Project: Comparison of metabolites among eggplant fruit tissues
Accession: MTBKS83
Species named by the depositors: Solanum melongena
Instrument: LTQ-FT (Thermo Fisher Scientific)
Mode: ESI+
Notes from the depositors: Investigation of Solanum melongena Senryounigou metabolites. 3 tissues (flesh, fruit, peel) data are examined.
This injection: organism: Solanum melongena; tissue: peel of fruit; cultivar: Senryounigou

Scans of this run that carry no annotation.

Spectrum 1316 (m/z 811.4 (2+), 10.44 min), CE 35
{308.3, 47} {666.1, 249} {680.1, 934} {681.1, 146} {722.5, 139} {723.1, 141} {727.7, 47} {736.4, 933} {737.1, 1000} {738.2, 64} {788.1, 275} {789.2, 75} {793.2, 140} {794.0, 64} {994.6, 77} {1065.5, 117} {1066.6, 92} {1164.6, 313} {1165.6, 183} {1166.6, 58} {1221.5, 163} {1222.5, 113}

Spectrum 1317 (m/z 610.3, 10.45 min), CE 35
{195.1, 134} {236.2, 64} {365.3, 130} {366.3, 62} {368.4, 91} {397.3, 1000} {398.3, 223} {436.2, 135} {448.3, 974} {449.3, 216} {450.4, 51} {577.3, 255} {578.4, 80}

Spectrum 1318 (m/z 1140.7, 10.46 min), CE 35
{1010.7, 42} {1081.7, 1000} {1082.7, 570} {1083.7, 255} {1084.6, 52} {1121.6, 445} {1122.7, 240} {1123.7, 64}

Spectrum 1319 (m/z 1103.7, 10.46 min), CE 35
{339.3, 62} {391.2, 42} {485.4, 169} {486.4, 136} {607.5, 159} {608.4, 55} {632.2, 53} {633.4, 42} {647.3, 118} {648.4, 48} {665.4, 1000} {666.4, 340} {667.4, 81} {891.9, 93} {892.6, 97} {1043.5, 268} {1044.5, 189} {1045.4, 81} {1083.5, 146} {1084.6, 160}

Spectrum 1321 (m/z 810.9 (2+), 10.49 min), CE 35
{666.1, 172} {680.1, 564} {681.0, 132} {722.6, 145} {723.5, 40} {727.8, 53} {736.6, 1000} {737.5, 141} {788.2, 145} {789.0, 56} {793.7, 78} {994.5, 51} {1065.5, 80} {1066.5, 44} {1164.6, 211} {1165.5, 116} {1166.7, 62} {1221.6, 100} {1222.6, 50}

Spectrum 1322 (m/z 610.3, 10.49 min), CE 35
{195.1, 163} {236.3, 66} {365.4, 124} {366.3, 42} {368.2, 123} {395.4, 45} {397.2, 1000} {398.4, 238} {436.4, 88} {448.3, 952} {449.3, 224} {577.3, 223} {578.3, 95}

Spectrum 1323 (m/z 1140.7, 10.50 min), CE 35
{1053.6, 42} {1081.6, 1000} {1082.7, 655} {1083.7, 233} {1084.7, 60} {1121.7, 421} {1122.6, 226} {1123.7, 156}

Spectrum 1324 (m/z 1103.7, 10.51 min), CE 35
{339.3, 74} {485.2, 156} {486.4, 90} {536.1, 62} {607.3, 82} {647.5, 194} {648.4, 67} {665.4, 1000} {666.4, 355} {667.5, 95} {745.4, 53} {834.3, 80} {859.5, 59} {891.7, 63} {892.5, 194} {893.5, 48} {1043.4, 284} {1044.6, 207} {1045.6, 67} {1083.7, 139} {1084.7, 125} {1085.6, 59}

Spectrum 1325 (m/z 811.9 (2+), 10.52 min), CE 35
{666.1, 110} {667.0, 57} {679.9, 373} {680.5, 299} {722.7, 183} {723.7, 43} {728.0, 59} {736.6, 1000} {737.5, 268} {788.2, 165} {792.9, 45} {793.6, 78} {1065.6, 84} {1164.6, 194} {1165.6, 98} {1166.6, 45} {1221.6, 75} {1222.7, 53}

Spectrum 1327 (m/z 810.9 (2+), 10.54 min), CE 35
{666.1, 163} {680.1, 644} {681.1, 85} {722.4, 124} {723.1, 86} {727.8, 51} {736.6, 1000} {737.6, 162} {787.9, 90} {788.6, 94} {793.3, 61} {794.2, 49} {1065.5, 110} {1164.5, 171} {1165.6, 123} {1221.6, 87} {1222.7, 71}

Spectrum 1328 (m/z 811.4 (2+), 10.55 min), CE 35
{666.1, 161} {680.1, 566} {681.1, 130} {722.7, 174} {723.6, 51} {727.6, 50} {736.6, 1000} {737.6, 220} {787.9, 74} {788.6, 105} {793.1, 63} {794.1, 44} {994.6, 49} {1065.5, 70} {1066.5, 47} {1164.6, 199} {1165.6, 125} {1221.7, 93}

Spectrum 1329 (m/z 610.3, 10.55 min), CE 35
{195.2, 162} {236.3, 97} {365.3, 133} {366.3, 57} {368.2, 111} {397.2, 982} {398.3, 272} {436.2, 181} {448.3, 1000} {449.3, 234} {450.4, 44} {577.4, 243} {578.4, 100}

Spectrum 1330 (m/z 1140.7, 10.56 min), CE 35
{1054.7, 46} {1081.6, 1000} {1082.6, 474} {1083.6, 185} {1084.6, 54} {1121.7, 302} {1122.7, 233} {1123.7, 97} {1124.6, 49}

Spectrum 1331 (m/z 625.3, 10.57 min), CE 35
{195.1, 63} {381.2, 52} {395.4, 147} {396.4, 69} {411.7, 70} {413.3, 401} {414.3, 148} {448.2, 42} {593.4, 142} {594.4, 43} {607.3, 1000} {608.5, 451} {609.4, 42}

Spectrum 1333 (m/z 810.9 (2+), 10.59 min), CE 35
{308.3, 44} {666.1, 308} {680.1, 893} {680.9, 107} {681.5, 63} {722.7, 241} {723.7, 42} {727.6, 48} {736.4, 820} {737.1, 1000} {779.4, 49} {788.1, 223} {793.0, 55} {793.9, 72} {994.4, 55} {1065.5, 83} {1066.6, 63} {1164.6, 348} {1165.6, 173} {1166.7, 65} {1221.7, 116} {1222.6, 115}

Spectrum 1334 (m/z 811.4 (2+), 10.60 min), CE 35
{666.1, 121} {680.1, 602} {681.0, 81} {722.4, 106} {723.1, 93} {727.7, 56} {736.6, 1000} {737.6, 183} {788.1, 161} {793.2, 52} {794.1, 49} {1065.6, 86} {1066.6, 41} {1164.6, 205} {1165.5, 121} {1166.7, 51} {1221.6, 80} {1222.7, 43}

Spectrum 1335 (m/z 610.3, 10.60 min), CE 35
{195.1, 144} {236.3, 75} {365.3, 135} {366.4, 41} {368.3, 122} {397.3, 1000} {398.3, 238} {436.3, 151} {448.2, 975} {449.2, 246} {577.3, 252} {578.3, 97}

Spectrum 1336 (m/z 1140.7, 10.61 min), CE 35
{1081.6, 1000} {1082.7, 683} {1083.6, 204} {1084.6, 66} {1121.7, 351} {1122.6, 252} {1123.7, 119}

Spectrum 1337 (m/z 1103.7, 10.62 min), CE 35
{485.4, 147} {486.4, 75} {487.6, 55} {504.3, 53} {514.4, 55} {607.4, 87} {632.2, 68} {647.4, 243} {648.3, 90} {665.3, 1000} {666.3, 364} {667.3, 61} {834.5, 83} {859.5, 67} {891.6, 111} {892.5, 125} {893.5, 49} {1043.4, 326} {1044.6, 153} {1045.6, 62} {1083.9, 161} {1084.7, 112}

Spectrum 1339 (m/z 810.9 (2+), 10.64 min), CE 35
{666.1, 176} {680.1, 515} {681.0, 130} {722.6, 146} {723.5, 47} {727.7, 66} {736.6, 1000} {737.6, 254} {788.2, 195} {789.0, 60} {793.2, 67} {1065.5, 82} {1066.5, 41} {1164.6, 216} {1165.6, 107} {1221.6, 82} {1222.6, 55}

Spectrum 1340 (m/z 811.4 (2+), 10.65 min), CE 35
{456.4, 48} {666.1, 227} {680.1, 950} {681.1, 205} {722.7, 303} {723.5, 88} {727.7, 104} {736.4, 828} {737.1, 1000} {738.0, 66} {788.1, 252} {789.1, 75} {792.8, 73} {793.7, 156} {994.6, 76} {1065.5, 127} {1066.6, 73} {1164.6, 345} {1165.7, 205} {1166.7, 60} {1221.7, 116} {1222.7, 126}

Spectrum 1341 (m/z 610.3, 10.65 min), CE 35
{195.1, 182} {236.2, 79} {365.3, 116} {366.2, 53} {368.3, 110} {396.4, 74} {397.3, 986} {398.3, 281} {436.3, 130} {448.3, 1000} {449.3, 222} {577.3, 256} {578.3, 84}

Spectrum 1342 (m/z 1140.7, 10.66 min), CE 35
{1010.5, 45} {1081.6, 1000} {1082.7, 544} {1083.7, 217} {1084.7, 54} {1121.6, 345} {1122.6, 304} {1123.7, 118}

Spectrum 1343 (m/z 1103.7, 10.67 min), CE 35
{339.2, 57} {485.4, 112} {486.5, 125} {607.4, 140} {608.4, 94} {632.5, 108} {647.4, 230} {648.5, 79} {665.3, 1000} {666.3, 421} {667.3, 113} {745.4, 91} {834.4, 95} {891.5, 69} {892.4, 171} {893.4, 69} {1043.4, 317} {1044.4, 309} {1045.7, 109} {1083.6, 264} {1084.7, 202} {1085.7, 82}

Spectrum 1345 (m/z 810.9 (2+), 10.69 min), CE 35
{666.2, 271} {667.1, 87} {680.1, 878} {681.1, 254} {722.6, 259} {723.5, 61} {727.8, 133} {736.3, 987} {737.1, 1000} {738.1, 107} {788.1, 258} {788.9, 94} {793.2, 122} {794.3, 84} {994.5, 66} {1065.5, 136} {1066.7, 117} {1164.6, 312} {1165.6, 175} {1166.7, 56} {1221.6, 139} {1222.7, 115}

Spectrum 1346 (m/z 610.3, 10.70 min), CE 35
{195.1, 175} {236.2, 88} {365.3, 148} {368.2, 100} {397.2, 984} {398.3, 225} {436.2, 136} {448.3, 1000} {449.3, 262} {450.3, 47} {577.3, 240} {578.4, 70}

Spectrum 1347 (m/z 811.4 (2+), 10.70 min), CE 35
{665.8, 113} {666.5, 61} {667.1, 43} {680.1, 504} {680.9, 93} {681.5, 48} {722.7, 144} {727.7, 65} {736.7, 1000} {737.5, 152} {738.2, 41} {788.1, 198} {793.2, 70} {994.5, 52} {1065.6, 86} {1066.5, 58} {1164.5, 232} {1165.6, 112} {1221.6, 81} {1222.7, 60}

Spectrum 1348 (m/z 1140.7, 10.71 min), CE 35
{1081.7, 1000} {1082.6, 716} {1083.6, 234} {1084.6, 84} {1121.7, 375} {1122.7, 245} {1123.7, 77} {1124.7, 41}

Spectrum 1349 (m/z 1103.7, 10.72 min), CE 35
{339.2, 57} {485.4, 84} {486.3, 120} {607.4, 109} {632.3, 58} {633.3, 52} {647.3, 241} {648.3, 61} {665.4, 1000} {666.4, 389} {667.6, 71} {745.5, 109} {834.6, 44} {875.5, 59} {891.6, 50} {892.4, 149} {893.3, 90} {1043.4, 485} {1044.5, 210} {1045.6, 81} {1083.7, 305} {1084.6, 146}

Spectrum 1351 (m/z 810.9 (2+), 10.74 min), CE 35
{665.8, 110} {666.6, 94} {680.1, 528} {681.0, 155} {722.4, 89} {723.1, 134} {727.7, 46} {736.7, 1000} {737.5, 166} {738.2, 44} {788.2, 195} {788.9, 44} {793.4, 70} {1065.4, 92} {1066.5, 45} {1164.6, 168} {1165.5, 109} {1166.7, 45} {1221.7, 82} {1222.8, 59}

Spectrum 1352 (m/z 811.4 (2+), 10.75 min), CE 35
{666.1, 168} {680.1, 682} {681.0, 124} {722.7, 113} {728.1, 84} {736.6, 1000} {737.6, 239} {787.9, 136} {788.6, 70} {793.2, 68} {994.5, 43} {1065.5, 72} {1066.4, 51} {1164.6, 150} {1165.6, 114} {1166.8, 50} {1221.6, 66} {1222.6, 49}

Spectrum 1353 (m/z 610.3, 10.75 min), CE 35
{195.2, 169} {236.2, 98} {365.3, 102} {366.4, 49} {368.3, 106} {397.3, 952} {398.3, 231} {436.1, 151} {448.3, 1000} {449.3, 250} {577.3, 208} {578.4, 92} {592.3, 48}

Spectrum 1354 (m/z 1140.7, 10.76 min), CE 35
{1081.6, 1000} {1082.7, 582} {1083.6, 209} {1084.8, 88} {1121.7, 433} {1122.7, 282} {1123.7, 89} {1124.8, 67}

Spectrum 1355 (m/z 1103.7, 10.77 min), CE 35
{391.3, 48} {485.3, 125} {486.3, 108} {504.3, 43} {536.3, 48} {607.4, 100} {647.3, 239} {648.3, 95} {665.4, 1000} {666.4, 391} {667.4, 79} {745.3, 56} {834.3, 74} {892.0, 139} {893.2, 73} {1043.4, 315} {1044.3, 177} {1045.6, 105} {1083.6, 253} {1084.6, 134} {1085.7, 55}

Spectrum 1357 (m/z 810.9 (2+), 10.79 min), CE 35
{666.2, 180} {667.0, 45} {680.1, 523} {681.1, 106} {722.3, 92} {723.1, 115} {736.6, 1000} {737.6, 188} {788.2, 161} {793.2, 79} {1065.5, 101} {1066.5, 68} {1164.6, 198} {1165.6, 117} {1166.6, 41} {1221.6, 84} {1222.6, 67}

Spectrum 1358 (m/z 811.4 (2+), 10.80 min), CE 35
{665.9, 86} {666.5, 82} {679.8, 377} {680.6, 328} {722.6, 169} {736.7, 1000} {737.6, 222} {788.2, 201} {789.0, 52} {793.6, 80} {994.6, 47} {1065.5, 70} {1066.5, 57} {1164.6, 185} {1165.6, 89} {1166.7, 46} {1221.6, 85} {1222.6, 62}

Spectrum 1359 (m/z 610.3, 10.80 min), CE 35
{195.1, 156} {236.1, 55} {365.3, 120} {366.3, 42} {368.2, 114} {396.3, 42} {397.3, 1000} {398.3, 200} {436.4, 104} {437.2, 47} {448.3, 881} {449.3, 255} {450.3, 44} {577.3, 250} {578.3, 72}

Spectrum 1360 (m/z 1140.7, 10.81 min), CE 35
{1081.6, 1000} {1082.6, 476} {1083.7, 263} {1084.9, 65} {1121.6, 432} {1122.7, 209} {1123.7, 60}

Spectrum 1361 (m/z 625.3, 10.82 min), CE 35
{195.1, 64} {381.3, 141} {395.4, 89} {413.3, 510} {414.3, 188} {593.3, 141} {594.4, 53} {607.3, 1000} {608.3, 407}

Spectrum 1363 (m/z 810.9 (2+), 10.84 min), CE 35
{308.2, 45} {666.1, 160} {679.9, 301} {680.6, 305} {722.6, 114} {727.8, 51} {736.6, 1000} {737.6, 177} {787.8, 91} {788.7, 114} {793.8, 69} {994.6, 53} {1065.5, 91} {1066.5, 41} {1164.6, 178} {1165.6, 127} {1166.7, 44} {1221.6, 87}

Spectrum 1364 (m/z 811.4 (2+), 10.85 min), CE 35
{666.1, 181} {667.0, 44} {680.1, 597} {681.1, 116} {722.4, 73} {723.1, 124} {728.2, 48} {736.6, 1000} {737.7, 182} {788.0, 153} {788.7, 76} {793.6, 110} {1065.6, 70} {1066.6, 55} {1164.6, 158} {1165.7, 123} {1221.6, 79} {1222.6, 58}

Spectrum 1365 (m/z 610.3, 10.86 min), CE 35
{195.2, 120} {236.2, 74} {365.3, 116} {366.4, 49} {368.4, 88} {396.3, 51} {397.3, 902} {398.3, 203} {436.2, 116} {448.2, 1000} {449.3, 233} {450.3, 43} {577.3, 259} {578.3, 79}

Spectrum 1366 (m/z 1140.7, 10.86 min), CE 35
{1053.7, 45} {1054.5, 45} {1081.6, 1000} {1082.7, 646} {1083.6, 218} {1084.6, 40} {1121.7, 395} {1122.7, 265} {1123.8, 70}

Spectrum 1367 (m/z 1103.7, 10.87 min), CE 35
{339.3, 100} {485.4, 87} {486.3, 119} {536.3, 57} {607.3, 114} {608.2, 53} {647.3, 242} {648.4, 113} {665.3, 1000} {666.4, 468} {667.4, 83} {834.3, 93} {891.7, 60} {892.5, 133} {970.6, 46} {988.4, 70} {1043.4, 443} {1044.5, 209} {1045.6, 92} {1083.7, 322} {1084.7, 154} {1085.5, 60}

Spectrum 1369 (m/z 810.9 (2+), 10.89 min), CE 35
{308.3, 43} {666.2, 354} {680.1, 991} {681.1, 219} {722.6, 296} {728.4, 44} {736.4, 1000} {737.1, 892} {738.1, 42} {788.1, 259} {789.1, 88} {792.7, 49} {793.6, 86} {994.5, 48} {995.6, 48} {1065.6, 111} {1066.6, 63} {1164.6, 338} {1165.6, 196} {1166.6, 80} {1221.6, 145} {1222.7, 101}

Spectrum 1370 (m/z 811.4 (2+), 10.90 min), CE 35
{666.1, 104} {680.1, 600} {681.1, 71} {722.5, 85} {723.1, 91} {727.8, 64} {736.6, 1000} {737.7, 239} {788.2, 166} {793.3, 50} {1065.5, 83} {1066.5, 50} {1164.6, 169} {1165.6, 112} {1166.6, 42} {1221.6, 72} {1222.6, 61}

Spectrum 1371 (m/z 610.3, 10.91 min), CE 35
{195.1, 143} {236.3, 91} {365.3, 139} {368.2, 120} {397.2, 1000} {398.3, 237} {436.3, 125} {448.2, 932} {449.2, 224} {450.4, 44} {577.3, 236} {578.3, 88}

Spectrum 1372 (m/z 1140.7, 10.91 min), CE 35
{1081.6, 1000} {1082.7, 511} {1083.7, 223} {1084.6, 86} {1111.7, 69} {1121.6, 464} {1122.7, 272} {1123.7, 92}

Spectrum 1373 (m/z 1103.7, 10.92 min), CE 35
{339.3, 58} {485.4, 117} {486.3, 150} {504.4, 62} {536.2, 60} {607.4, 85} {608.4, 60} {632.4, 51} {647.4, 254} {648.3, 85} {665.3, 1000} {666.3, 303} {667.5, 113} {834.2, 78} {892.3, 199} {893.4, 98} {1043.4, 400} {1044.5, 223} {1045.5, 133} {1083.6, 209} {1084.7, 129} {1085.6, 78}

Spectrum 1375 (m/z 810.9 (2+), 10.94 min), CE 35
{666.2, 181} {680.1, 601} {681.0, 141} {722.7, 125} {736.6, 1000} {737.6, 179} {788.1, 139} {793.3, 112} {994.7, 44} {1065.6, 70} {1066.6, 52} {1164.6, 185} {1165.6, 108} {1166.7, 43} {1221.6, 76} {1222.6, 78}

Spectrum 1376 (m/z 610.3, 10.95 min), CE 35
{195.1, 164} {236.2, 54} {365.3, 91} {366.3, 52} {368.4, 85} {397.2, 1000} {398.2, 250} {399.3, 43} {436.2, 116} {448.2, 902} {449.3, 170} {450.3, 44} {577.3, 186} {578.3, 99}

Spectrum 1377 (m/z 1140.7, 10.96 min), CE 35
{1081.7, 1000} {1082.6, 582} {1083.7, 295} {1084.8, 59} {1121.7, 446} {1122.7, 138} {1123.8, 58}

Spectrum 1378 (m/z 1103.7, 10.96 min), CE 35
{339.2, 42} {485.4, 98} {486.4, 150} {504.3, 49} {607.4, 156} {632.3, 65} {647.5, 227} {648.3, 59} {665.3, 1000} {666.3, 410} {667.3, 48} {745.6, 43} {746.7, 42} {834.4, 48} {860.2, 43} {892.4, 144} {893.3, 57} {1043.4, 472} {1044.5, 191} {1073.4, 42} {1083.6, 203} {1084.7, 122}

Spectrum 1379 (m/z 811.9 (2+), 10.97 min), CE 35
{308.3, 64} {666.1, 246} {680.1, 1000} {681.2, 291} {722.4, 150} {723.0, 104} {723.6, 95} {727.8, 99} {736.4, 923} {737.1, 975} {738.0, 127} {788.2, 364} {793.0, 73} {793.7, 117} {994.5, 83} {1065.5, 153} {1066.6, 117} {1164.6, 325} {1165.5, 225} {1221.7, 135} {1222.6, 72} {1223.6, 62}

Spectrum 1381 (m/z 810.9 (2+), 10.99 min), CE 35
{666.1, 171} {667.0, 57} {680.0, 588} {681.0, 122} {722.7, 180} {736.6, 1000} {737.6, 175} {788.1, 160} {789.1, 52} {793.4, 80} {994.4, 43} {1065.5, 71} {1066.5, 41} {1164.6, 182} {1165.6, 97} {1221.6, 76} {1222.7, 71}

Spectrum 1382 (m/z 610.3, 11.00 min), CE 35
{195.1, 169} {236.1, 74} {365.2, 130} {366.2, 47} {368.2, 125} {396.4, 65} {397.3, 877} {398.3, 223} {436.2, 121} {448.2, 1000} {449.3, 260} {450.4, 42} {577.3, 233} {578.3, 96}

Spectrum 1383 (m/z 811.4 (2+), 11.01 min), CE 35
{666.2, 255} {671.5, 55} {680.1, 835} {681.0, 264} {722.4, 123} {723.1, 141} {727.8, 91} {736.4, 874} {737.1, 1000} {738.1, 46} {788.2, 278} {789.2, 117} {793.0, 72} {793.7, 104} {994.4, 63} {1065.5, 146} {1066.6, 73} {1164.6, 266} {1165.6, 190} {1166.7, 62} {1221.6, 113} {1222.6, 89}

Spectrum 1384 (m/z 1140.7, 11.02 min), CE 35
{1010.5, 57} {1081.6, 1000} {1082.7, 591} {1083.6, 237} {1084.7, 68} {1121.6, 356} {1122.6, 219} {1123.7, 100}

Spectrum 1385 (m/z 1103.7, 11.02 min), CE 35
{391.4, 47} {485.5, 162} {486.4, 90} {504.4, 63} {536.2, 55} {607.2, 90} {632.5, 47} {647.3, 238} {648.3, 97} {665.3, 1000} {666.4, 400} {667.5, 68} {875.5, 53} {891.8, 72} {892.5, 125} {893.4, 77} {989.8, 40} {1043.5, 375} {1044.5, 169} {1045.6, 55} {1083.6, 288} {1084.7, 147}

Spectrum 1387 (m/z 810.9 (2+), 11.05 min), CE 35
{666.1, 205} {680.1, 566} {681.1, 129} {722.6, 177} {723.6, 44} {727.9, 75} {736.6, 1000} {737.6, 168} {788.2, 139} {788.9, 45} {792.8, 48} {793.5, 68} {994.5, 52} {1065.5, 80} {1066.6, 48} {1164.5, 184} {1165.6, 109} {1221.6, 65} {1222.6, 69}

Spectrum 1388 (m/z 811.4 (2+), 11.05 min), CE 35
{666.1, 127} {667.2, 40} {680.2, 547} {681.2, 106} {722.7, 132} {728.1, 57} {736.7, 1000} {737.6, 157} {788.1, 156} {789.2, 50} {793.2, 60} {994.5, 47} {1065.4, 74} {1164.5, 185} {1165.5, 85} {1221.6, 65} {1222.6, 45}

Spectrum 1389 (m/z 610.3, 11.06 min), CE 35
{195.2, 169} {236.3, 55} {365.2, 128} {366.3, 42} {368.2, 116} {395.4, 43} {396.4, 55} {397.3, 925} {398.3, 254} {436.3, 116} {448.3, 1000} {449.3, 259} {450.2, 44} {577.3, 270} {578.4, 82}

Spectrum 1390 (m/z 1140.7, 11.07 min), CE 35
{1010.5, 76} {1081.7, 1000} {1082.7, 551} {1083.7, 359} {1084.6, 47} {1111.7, 40} {1121.7, 429} {1122.7, 259} {1123.7, 98}
